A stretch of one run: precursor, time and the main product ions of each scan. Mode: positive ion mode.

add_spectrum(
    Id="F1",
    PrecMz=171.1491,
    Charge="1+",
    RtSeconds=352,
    ions=[(171.150,100.0),(89.072,48.6),(72.045,20.6),(83.086,5.9),(154.087,2.4),(142.087,1.2),(55.055,1.1),(126.092,1.1)]
)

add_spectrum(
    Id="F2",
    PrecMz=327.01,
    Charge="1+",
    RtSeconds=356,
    ions=[(98.985,100.0),(174.993,51.8),(251.001,22.3),(327.009,3.1)]
)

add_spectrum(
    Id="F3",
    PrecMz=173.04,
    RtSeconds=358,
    ions=[(173.043,100.0),(130.040,4.3),(89.072,3.2),(109.102,2.2),(72.045,2.1),(112.961,1.8),(53.935,1.7),(156.829,1.7),(113.884,1.6)]
)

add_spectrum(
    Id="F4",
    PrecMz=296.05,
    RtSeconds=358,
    ions=[(184.020,100.0),(240.082,54.7),(250.989,48.6),(269.036,40.4),(88.077,17.8),(223.979,7.2),(101.061,6.9),(277.216,6.3),(59.050,5.8),(185.023,4.5),(279.185,4.4),(136.148,4.2)]
)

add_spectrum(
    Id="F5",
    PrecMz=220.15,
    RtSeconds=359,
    ions=[(205.159,100.0),(114.092,19.0),(203.144,14.1),(60.016,8.7)]
)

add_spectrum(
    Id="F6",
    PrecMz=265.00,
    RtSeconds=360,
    ions=[(241.988,100.0),(223.977,40.1),(256.004,30.9),(132.102,3.2)]
)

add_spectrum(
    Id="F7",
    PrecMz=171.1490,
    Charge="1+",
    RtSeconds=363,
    ions=[(171.150,100.0),(89.072,44.6),(72.045,23.3),(83.087,5.0),(142.087,2.1),(126.092,1.9),(113.022,1.0),(125.108,0.9)]
)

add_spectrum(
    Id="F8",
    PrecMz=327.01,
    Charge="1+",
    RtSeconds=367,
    ions=[(98.985,100.0),(174.993,53.4),(251.001,21.5),(327.008,2.8)]
)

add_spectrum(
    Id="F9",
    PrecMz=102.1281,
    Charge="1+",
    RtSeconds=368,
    ions=[(102.129,100.0),(74.097,11.7),(58.066,4.2),(74.061,3.8),(72.082,2.5),(61.041,0.5)]
)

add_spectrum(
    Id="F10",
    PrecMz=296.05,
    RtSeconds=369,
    ions=[(184.020,100.0),(240.082,59.2),(250.989,33.5),(269.035,31.4),(88.077,22.9),(212.883,4.8),(87.045,4.5),(251.186,4.4),(163.866,4.3),(211.866,4.1),(197.908,4.1),(166.976,3.5),(77.960,3.4),(160.148,3.3)]
)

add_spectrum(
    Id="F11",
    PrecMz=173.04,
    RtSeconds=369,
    ions=[(173.043,100.0),(89.072,7.1),(72.046,6.8),(90.075,5.6),(130.040,5.3),(109.102,5.1),(114.869,4.1),(98.006,3.9),(81.071,3.8),(59.023,3.3)]
)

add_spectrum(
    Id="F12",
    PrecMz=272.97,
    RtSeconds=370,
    ions=[(272.971,100.0),(203.034,11.3),(54.052,1.2)]
)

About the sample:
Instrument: Q Exactive
Preparation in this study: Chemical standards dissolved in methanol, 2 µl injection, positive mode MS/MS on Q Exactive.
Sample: extract: methanol; material: chemical standards of root exudate compounds; method: positive mode MS/MS, Q Exactive, 2 µl injection; run type: standard
Study: Library of exudate compounds
